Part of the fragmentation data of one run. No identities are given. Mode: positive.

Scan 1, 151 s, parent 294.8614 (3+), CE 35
86.0971 / 26; 120.0812 / 75; 123.1172 / 40; 143.0943 / 30; 193.1391 / 23; 202.1075 / 51; 216.1233 / 31; 230.1392 / 58; 258.1342 / 64; 276.1445 / 100

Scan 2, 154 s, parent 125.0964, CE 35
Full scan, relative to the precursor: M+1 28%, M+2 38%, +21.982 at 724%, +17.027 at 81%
51.0495 / 53; 53.0479 / 51; 55.0778 / 60; 56.0503 / 75; 79.0461 / 54; 79.0548 / 53; 81.0707 / 52; 85.0481 / 52; 97.0765 / 100; 125.0961 / 100

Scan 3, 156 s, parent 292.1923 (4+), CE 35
81.0706 / 27; 123.1173 / 78; 143.0944 / 66; 159.0655 / 24; 193.1392 / 47; 202.1079 / 100; 202.4995 / 45; 229.2362 / 30; 302.1964 / 23; 304.8675 / 50

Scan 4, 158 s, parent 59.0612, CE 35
58.0660 / 1; 59.0612 / 100

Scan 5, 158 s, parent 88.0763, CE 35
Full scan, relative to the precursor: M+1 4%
60.0475 / 1; 70.0659 / 3; 72.0817 / 1; 75.9913 / 1; 88.0764 / 100

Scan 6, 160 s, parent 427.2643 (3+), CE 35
123.1171 / 55; 143.0943 / 46; 159.0655 / 22; 184.1335 / 21; 202.1076 / 100; 214.9860 / 21; 216.1233 / 69; 229.0018 / 36; 250.1547 / 22; 284.6833 / 22

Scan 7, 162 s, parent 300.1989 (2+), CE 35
81.0705 / 26; 102.0919 / 62; 123.1172 / 71; 143.0943 / 70; 159.0654 / 32; 193.1389 / 100; 202.1076 / 68; 216.1233 / 77; 250.1544 / 27; 300.2007 / 25

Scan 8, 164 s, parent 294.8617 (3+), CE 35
86.0971 / 33; 120.0812 / 62; 123.1172 / 55; 143.0944 / 37; 149.0235 / 35; 202.1076 / 59; 216.1233 / 29; 230.1390 / 59; 258.1341 / 62; 276.1448 / 100

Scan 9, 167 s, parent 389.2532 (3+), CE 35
102.0919 / 33; 123.1171 / 66; 143.0943 / 49; 202.1077 / 100; 216.1234 / 53; 223.0641 / 33; 225.0434 / 38; 284.6837 / 27; 299.0617 / 31; 328.3211 / 33

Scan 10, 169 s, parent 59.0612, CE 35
57.9700 / 1; 59.0612 / 100

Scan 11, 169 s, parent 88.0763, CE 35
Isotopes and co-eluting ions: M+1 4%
61.9174 / 1; 66.9193 / 1; 70.0659 / 2; 75.9369 / 1; 83.0808 / 1; 88.0764 / 100

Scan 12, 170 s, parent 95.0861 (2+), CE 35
50.0960 / 16; 52.9933 / 16; 53.0559 / 16; 55.0550 / 16; 57.0189 / 16; 58.9312 / 16; 67.0550 / 59; 95.0861 / 100; 162.2464 / 16; 183.5940 / 16

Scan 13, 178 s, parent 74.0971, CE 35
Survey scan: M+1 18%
52.0993 / 2; 56.0503 / 19; 56.2816 / 3; 57.9563 / 2; 66.9718 / 3; 66.9782 / 3; 66.9882 / 3; 69.7527 / 3; 69.7790 / 3; 74.0972 / 100

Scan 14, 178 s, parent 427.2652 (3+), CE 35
123.1172 / 53; 143.0943 / 42; 145.0498 / 19; 159.0656 / 19; 184.1334 / 20; 202.1077 / 100; 216.1234 / 65; 229.0018 / 27; 250.1546 / 18; 284.6835 / 21

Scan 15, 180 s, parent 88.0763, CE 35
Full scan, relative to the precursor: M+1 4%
70.0659 / 3; 71.0466 / 1; 88.0763 / 100

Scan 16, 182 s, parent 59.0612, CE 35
58.0660 / 1; 59.0350 / 1; 59.0612 / 100; 59.0868 / 1

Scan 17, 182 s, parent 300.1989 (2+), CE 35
70.0659 / 23; 81.0706 / 25; 102.0919 / 60; 123.1172 / 63; 143.0943 / 65; 159.0656 / 28; 193.1388 / 100; 202.1077 / 69; 216.1234 / 68; 282.2792 / 33

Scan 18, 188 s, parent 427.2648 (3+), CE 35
123.1172 / 52; 143.0943 / 51; 145.0496 / 21; 159.0654 / 22; 184.1335 / 27; 202.1076 / 100; 216.1234 / 83; 229.0018 / 43; 250.1547 / 20; 284.6838 / 27

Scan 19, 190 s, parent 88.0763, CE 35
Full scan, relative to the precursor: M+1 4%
70.0659 / 4; 88.0764 / 100

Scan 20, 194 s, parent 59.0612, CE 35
58.0660 / 1; 59.0612 / 100; 59.0872 / 1

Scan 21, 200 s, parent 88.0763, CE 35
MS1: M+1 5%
62.9574 / 1; 66.9717 / 1; 70.0659 / 3; 88.0763 / 100

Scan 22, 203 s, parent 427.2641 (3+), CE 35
123.1172 / 61; 143.0944 / 50; 145.0500 / 23; 184.1335 / 20; 202.1076 / 100; 216.1233 / 68; 229.0015 / 26; 250.1541 / 20; 284.6840 / 30; 304.8695 / 22

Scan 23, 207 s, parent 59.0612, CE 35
58.0660 / 1; 59.0612 / 100

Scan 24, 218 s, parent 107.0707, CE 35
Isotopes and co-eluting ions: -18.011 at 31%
51.9570 / 59; 53.0360 / 59; 54.9923 / 54; 70.0659 / 68; 79.0550 / 100

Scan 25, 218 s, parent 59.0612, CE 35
58.0660 / 1; 59.0350 / 1; 59.0612 / 100; 59.0868 / 1

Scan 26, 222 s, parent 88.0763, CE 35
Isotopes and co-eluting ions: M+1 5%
53.0236 / 1; 67.1011 / 1; 70.0660 / 3; 72.0815 / 1; 88.0763 / 100

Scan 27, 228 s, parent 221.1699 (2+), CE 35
58.0660 / 47; 102.0919 / 42; 123.1173 / 49; 140.1436 / 35; 171.1257 / 100; 171.6276 / 20; 202.1078 / 48; 221.1700 / 78; 258.1703 / 61; 301.2131 / 19

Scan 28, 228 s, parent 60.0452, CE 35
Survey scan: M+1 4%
53.3098 / 2; 56.5247 / 2; 58.2216 / 2; 60.0453 / 100

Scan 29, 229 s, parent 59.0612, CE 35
57.0444 / 2; 59.0612 / 100

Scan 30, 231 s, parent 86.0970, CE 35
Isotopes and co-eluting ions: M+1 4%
69.0343 / 37; 69.0706 / 29; 70.0659 / 19; 74.9492 / 11; 77.9881 / 11; 78.9301 / 12; 78.9579 / 18; 79.0945 / 12; 86.0972 / 100

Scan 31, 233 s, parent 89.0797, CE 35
70.0659 / 12; 72.0452 / 23; 72.0815 / 7; 89.0797 / 100

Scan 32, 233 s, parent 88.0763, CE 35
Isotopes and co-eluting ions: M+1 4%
62.0704 / 1; 70.0659 / 3; 83.8730 / 1; 88.0764 / 100

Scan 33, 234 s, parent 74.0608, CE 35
56.0504 / 66; 59.5863 / 3; 59.5883 / 3; 61.6774 / 3; 63.2097 / 3; 74.0608 / 100

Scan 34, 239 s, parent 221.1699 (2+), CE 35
58.0659 / 57; 81.0705 / 19; 102.0918 / 77; 123.1171 / 70; 140.1435 / 32; 171.1255 / 81; 202.1076 / 30; 221.1699 / 100; 258.1701 / 85; 302.1964 / 19

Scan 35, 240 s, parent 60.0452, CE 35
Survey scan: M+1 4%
50.7996 / 1; 56.9977 / 1; 57.0490 / 1; 57.0512 / 1; 60.0452 / 100

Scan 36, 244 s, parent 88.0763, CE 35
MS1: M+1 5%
70.0660 / 2; 72.0453 / 1; 88.0764 / 100

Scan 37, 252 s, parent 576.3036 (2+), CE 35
110.0718 / 54; 183.1496 / 43; 211.1444 / 37; 217.1189 / 86; 223.1556 / 43; 235.1194 / 47; 251.1507 / 43; 266.1251 / 40; 314.1713 / 100; 363.1776 / 32

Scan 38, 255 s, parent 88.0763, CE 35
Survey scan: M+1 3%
51.0095 / 1; 66.9114 / 1; 66.9705 / 1; 70.0658 / 2; 72.0452 / 2; 80.0847 / 1; 82.9495 / 1; 88.0763 / 100

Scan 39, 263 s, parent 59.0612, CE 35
52.4711 / 2; 55.5649 / 1; 59.0612 / 100

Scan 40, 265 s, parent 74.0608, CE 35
56.0503 / 100; 57.0343 / 12; 61.6319 / 8; 64.1226 / 7; 64.1477 / 6; 69.5777 / 9; 69.5835 / 8; 69.6178 / 6; 72.5593 / 8; 74.0608 / 68

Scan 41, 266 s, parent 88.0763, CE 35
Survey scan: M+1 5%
62.9199 / 1; 64.0212 / 1; 70.0659 / 2; 72.0451 / 2; 78.8838 / 1; 88.0763 / 100

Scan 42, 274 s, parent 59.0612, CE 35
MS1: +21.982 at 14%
54.4509 / 1; 55.6017 / 1; 56.3312 / 1; 59.0612 / 100

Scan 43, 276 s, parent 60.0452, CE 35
50.2863 / 2; 52.1082 / 2; 56.9759 / 2; 60.0452 / 100

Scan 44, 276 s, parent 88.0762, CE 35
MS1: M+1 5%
57.0190 / 1; 57.9840 / 1; 70.0659 / 5; 72.0452 / 3; 88.0763 / 100

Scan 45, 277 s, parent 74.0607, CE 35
52.9219 / 6; 56.0503 / 100; 57.0344 / 13; 57.1012 / 5; 61.5114 / 5; 61.6652 / 5; 74.0608 / 71

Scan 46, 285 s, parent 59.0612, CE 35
56.2184 / 1; 59.0612 / 100

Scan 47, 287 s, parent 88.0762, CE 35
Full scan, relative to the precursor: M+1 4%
64.0191 / 1; 70.0659 / 5; 72.0451 / 3; 88.0763 / 100

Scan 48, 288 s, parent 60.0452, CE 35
51.0427 / 1; 51.0934 / 1; 52.9272 / 2; 56.9905 / 1; 57.0506 / 2; 60.0452 / 100

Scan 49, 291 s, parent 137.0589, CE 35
94.0406 / 13; 119.0355 / 58; 137.0590 / 100

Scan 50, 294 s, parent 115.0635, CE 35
70.0659 / 54; 86.0719 / 100; 104.0825 / 35; 113.0885 / 33; 115.0639 / 59

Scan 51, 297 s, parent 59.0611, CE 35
50.2863 / 1; 55.8714 / 1; 59.0612 / 100

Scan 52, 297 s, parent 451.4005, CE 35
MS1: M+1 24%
114.0666 / 100

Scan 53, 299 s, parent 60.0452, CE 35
53.4599 / 1; 60.0452 / 100

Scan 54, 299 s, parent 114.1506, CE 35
72.0452 / 18; 86.0719 / 100; 104.0823 / 30

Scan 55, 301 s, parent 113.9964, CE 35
72.0451 / 18; 86.0719 / 100; 104.0823 / 26

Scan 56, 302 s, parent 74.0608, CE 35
56.0503 / 100; 57.0344 / 17; 61.4864 / 7; 61.4914 / 7; 64.0109 / 7; 66.6768 / 7; 67.1497 / 7; 69.2469 / 7; 69.4120 / 8; 74.0608 / 85

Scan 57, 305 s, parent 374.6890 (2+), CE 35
70.0658 / 70; 72.0815 / 28; 84.0815 / 48; 86.0972 / 64; 114.0667 / 62; 129.1025 / 51; 167.0817 / 100; 185.0925 / 37; 205.0826 / 40; 244.1658 / 73

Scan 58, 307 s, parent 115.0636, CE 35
60.8896 / 43; 76.9289 / 49; 86.0719 / 100; 115.0636 / 67

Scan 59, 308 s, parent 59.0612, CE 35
53.1214 / 1; 59.0612 / 100

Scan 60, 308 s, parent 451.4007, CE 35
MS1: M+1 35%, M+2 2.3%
114.0666 / 100; 114.0918 / 3; 115.0699 / 2

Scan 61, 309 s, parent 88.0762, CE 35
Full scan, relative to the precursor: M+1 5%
66.9034 / 1; 70.0658 / 2; 72.0452 / 2; 88.0763 / 100

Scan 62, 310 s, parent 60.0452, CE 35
50.8572 / 1; 53.1465 / 1; 60.0452 / 100

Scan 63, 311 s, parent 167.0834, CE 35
103.0547 / 3; 120.0811 / 100; 121.0844 / 19; 131.0494 / 4

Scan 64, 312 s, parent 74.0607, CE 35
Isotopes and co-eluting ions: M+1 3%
56.0503 / 100; 57.0343 / 36; 74.0608 / 97

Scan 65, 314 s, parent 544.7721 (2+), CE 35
86.0607 / 100; 120.0813 / 56; 143.0819 / 39; 171.0769 / 68; 177.1026 / 57; 242.1141 / 26; 244.1655 / 24; 372.2248 / 34; 442.7272 / 88; 443.2285 / 64

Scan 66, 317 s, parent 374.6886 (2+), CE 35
70.0659 / 77; 72.0815 / 45; 86.0972 / 67; 129.1024 / 55; 167.0818 / 100; 185.0922 / 40; 187.0718 / 34; 205.0819 / 46; 217.1335 / 33; 244.1662 / 87

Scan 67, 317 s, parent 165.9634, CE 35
103.0548 / 3; 120.0811 / 100; 121.0844 / 2; 131.0494 / 4

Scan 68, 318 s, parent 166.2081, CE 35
103.0547 / 3; 120.0811 / 100; 121.0845 / 5; 131.0495 / 4

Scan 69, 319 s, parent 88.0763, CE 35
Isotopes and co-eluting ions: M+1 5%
70.0659 / 2; 72.0452 / 2; 75.9321 / 1; 76.0215 / 1; 82.8731 / 1; 84.9227 / 1; 88.0763 / 100

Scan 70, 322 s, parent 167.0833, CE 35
103.0547 / 4; 120.0811 / 100; 121.0844 / 20; 131.0494 / 3

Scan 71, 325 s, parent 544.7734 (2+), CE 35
86.0607 / 82; 120.0812 / 57; 143.0817 / 37; 171.0766 / 63; 177.1026 / 60; 244.1655 / 26; 301.1870 / 27; 372.2248 / 27; 442.7278 / 100; 443.2292 / 46

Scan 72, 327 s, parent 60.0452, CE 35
54.1497 / 1; 54.7378 / 1; 55.2450 / 2; 56.9694 / 1; 60.0452 / 100

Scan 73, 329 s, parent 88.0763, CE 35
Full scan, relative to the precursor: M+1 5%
70.0659 / 2; 72.0452 / 3; 84.1194 / 1; 88.0763 / 100

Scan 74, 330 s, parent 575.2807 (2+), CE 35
86.0606 / 45; 115.0868 / 37; 143.1180 / 42; 171.0765 / 100; 226.1187 / 45; 301.1506 / 51; 339.1661 / 35; 396.1872 / 41; 471.2200 / 77; 509.2364 / 82

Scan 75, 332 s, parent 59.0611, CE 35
57.0037 / 2; 59.0612 / 100

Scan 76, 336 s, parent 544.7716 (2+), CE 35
86.0607 / 96; 120.0811 / 68; 143.0817 / 42; 171.0766 / 59; 177.1024 / 60; 244.1658 / 39; 301.1873 / 38; 442.7275 / 100; 443.2284 / 58; 771.3990 / 34

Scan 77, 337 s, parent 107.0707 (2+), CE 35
58.0661 / 23; 58.1865 / 18; 66.7004 / 17; 66.7085 / 16; 79.0549 / 100; 82.7451 / 18; 171.4774 / 18; 204.3912 / 27; 204.4001 / 18; 212.5072 / 16

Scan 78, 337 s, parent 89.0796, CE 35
70.0659 / 15; 72.0452 / 100; 72.0815 / 5; 78.9293 / 5; 89.0797 / 90

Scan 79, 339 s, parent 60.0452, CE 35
50.6851 / 1; 60.0452 / 100

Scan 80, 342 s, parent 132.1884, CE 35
86.0971 / 100; 87.1005 / 4

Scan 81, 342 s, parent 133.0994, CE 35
53.0294 / 5; 55.9438 / 5; 66.8857 / 5; 86.0971 / 100; 87.1003 / 15; 92.1064 / 4

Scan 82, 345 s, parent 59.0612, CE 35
50.1675 / 1; 51.7452 / 1; 52.9041 / 1; 54.0227 / 2; 54.4129 / 1; 57.0199 / 2; 57.0216 / 2; 57.0444 / 2; 57.0598 / 1; 59.0612 / 100

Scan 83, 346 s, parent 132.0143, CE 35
86.0971 / 100

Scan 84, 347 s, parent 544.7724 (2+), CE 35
86.0607 / 88; 120.0813 / 51; 143.0819 / 54; 171.0768 / 71; 177.1026 / 58; 244.1658 / 43; 301.1872 / 32; 442.7276 / 100; 443.2292 / 37; 771.4004 / 28

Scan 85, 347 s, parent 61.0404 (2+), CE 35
54.3319 / 2; 61.0405 / 100; 66.5747 / 2; 67.8249 / 2; 69.5137 / 2; 78.8746 / 2; 79.0975 / 2; 82.3415 / 2; 101.1080 / 2; 121.1959 / 2

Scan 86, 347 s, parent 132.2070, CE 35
86.0971 / 100; 87.1003 / 3

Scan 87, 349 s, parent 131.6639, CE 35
86.0971 / 100

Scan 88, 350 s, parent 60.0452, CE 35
51.5918 / 2; 52.7085 / 2; 60.0452 / 100

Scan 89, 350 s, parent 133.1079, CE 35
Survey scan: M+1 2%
86.0971 / 100; 87.1004 / 22

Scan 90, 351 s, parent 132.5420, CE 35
86.0971 / 100; 87.1005 / 5

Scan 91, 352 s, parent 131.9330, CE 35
86.0971 / 100; 87.1004 / 2

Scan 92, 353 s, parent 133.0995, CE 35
53.0569 / 5; 59.0483 / 5; 64.0030 / 4; 86.0970 / 100; 87.1004 / 17; 91.1183 / 5

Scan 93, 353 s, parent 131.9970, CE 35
86.0971 / 100

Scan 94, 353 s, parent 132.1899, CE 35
86.0971 / 100; 87.1003 / 6

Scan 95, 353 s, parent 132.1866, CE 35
86.0971 / 100; 87.1005 / 3

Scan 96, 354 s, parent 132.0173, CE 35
86.0971 / 100

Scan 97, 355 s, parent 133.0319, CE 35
86.0971 / 100; 87.1006 / 10

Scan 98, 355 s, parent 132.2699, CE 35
86.0971 / 100; 87.1005 / 4

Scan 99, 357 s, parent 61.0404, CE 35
50.1873 / 2; 51.5460 / 2; 53.6021 / 2; 59.2020 / 3; 59.5244 / 2; 61.0405 / 100

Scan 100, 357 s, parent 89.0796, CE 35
70.0658 / 9; 72.0451 / 62; 72.0815 / 6; 78.9036 / 6; 89.0797 / 100

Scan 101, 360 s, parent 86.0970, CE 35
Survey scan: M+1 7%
53.0031 / 21; 66.9378 / 14; 69.0707 / 29; 82.0837 / 10; 86.0971 / 100

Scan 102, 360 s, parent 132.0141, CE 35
86.0971 / 100

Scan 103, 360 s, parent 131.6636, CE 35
86.0971 / 100

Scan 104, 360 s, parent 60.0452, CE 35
50.3554 / 2; 51.4356 / 2; 53.0028 / 2; 53.0076 / 1; 54.9996 / 1; 55.0592 / 2; 57.0865 / 2; 57.0940 / 2; 57.0999 / 2; 60.0452 / 100

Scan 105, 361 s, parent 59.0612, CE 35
52.8117 / 2; 59.0612 / 100

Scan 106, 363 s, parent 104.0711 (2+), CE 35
56.0503 / 52; 61.0115 / 100; 66.5656 / 8; 72.4023 / 7; 75.5514 / 7; 86.0607 / 40; 87.0447 / 11; 104.0711 / 21; 120.2955 / 7; 135.8722 / 7

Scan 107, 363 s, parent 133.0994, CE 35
61.6483 / 5; 66.7891 / 5; 69.5342 / 6; 69.6021 / 5; 75.6885 / 5; 75.7673 / 5; 77.6985 / 5; 82.6826 / 4; 86.0971 / 100; 87.1005 / 21

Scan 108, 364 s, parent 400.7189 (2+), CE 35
70.0659 / 48; 84.0814 / 83; 124.0874 / 43; 129.1026 / 100; 136.0760 / 23; 170.0928 / 95; 193.1337 / 33; 202.5590 / 29; 281.1250 / 23; 304.8640 / 31

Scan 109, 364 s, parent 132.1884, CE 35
86.0971 / 100; 87.1004 / 4

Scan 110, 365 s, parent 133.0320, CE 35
69.0707 / 3; 86.0971 / 100; 87.0270 / 2; 87.1004 / 10

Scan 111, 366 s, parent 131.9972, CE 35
69.0706 / 3; 86.0971 / 100

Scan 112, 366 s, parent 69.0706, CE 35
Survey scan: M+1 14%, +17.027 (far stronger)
56.8757 / 83; 56.8872 / 73; 56.9522 / 83; 59.0992 / 85; 59.1649 / 100; 61.1598 / 70; 61.3910 / 69; 61.4554 / 68

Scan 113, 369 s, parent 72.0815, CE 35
50.7803 / 3; 53.0394 / 6; 55.0551 / 100; 56.0503 / 17; 57.0581 / 29; 66.6164 / 4; 66.7551 / 4; 66.7756 / 4; 69.5948 / 4; 72.0815 / 70

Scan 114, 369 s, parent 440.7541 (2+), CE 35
70.0659 / 92; 72.0815 / 40; 86.0971 / 55; 104.0711 / 37; 127.0868 / 57; 132.1022 / 100; 141.1025 / 29; 155.0818 / 41; 362.7094 / 34; 556.3207 / 39

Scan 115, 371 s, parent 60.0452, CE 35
57.7808 / 2; 60.0452 / 100

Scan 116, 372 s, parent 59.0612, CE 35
55.3046 / 2; 59.0612 / 100

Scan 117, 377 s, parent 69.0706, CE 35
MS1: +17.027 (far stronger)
50.5830 / 49; 52.8080 / 47; 53.0030 / 100; 56.9050 / 56; 57.0492 / 52; 62.0580 / 53; 66.7602 / 70; 66.9020 / 54

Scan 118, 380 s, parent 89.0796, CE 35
70.0660 / 18; 71.9676 / 5; 72.0452 / 90; 72.0815 / 6; 89.0797 / 100

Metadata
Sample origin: Bacteroides thetaiotaomicron
Mass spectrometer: Thermo Q-Exactive HF
Study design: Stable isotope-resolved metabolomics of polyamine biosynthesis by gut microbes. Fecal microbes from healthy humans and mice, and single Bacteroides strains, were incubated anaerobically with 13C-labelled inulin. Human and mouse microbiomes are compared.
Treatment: 13C-labelled inulin tracer
Strain: ATCC 29148
Time: 24 h
Method: HILIC-HRMS
Material: microbial cells
Dataset: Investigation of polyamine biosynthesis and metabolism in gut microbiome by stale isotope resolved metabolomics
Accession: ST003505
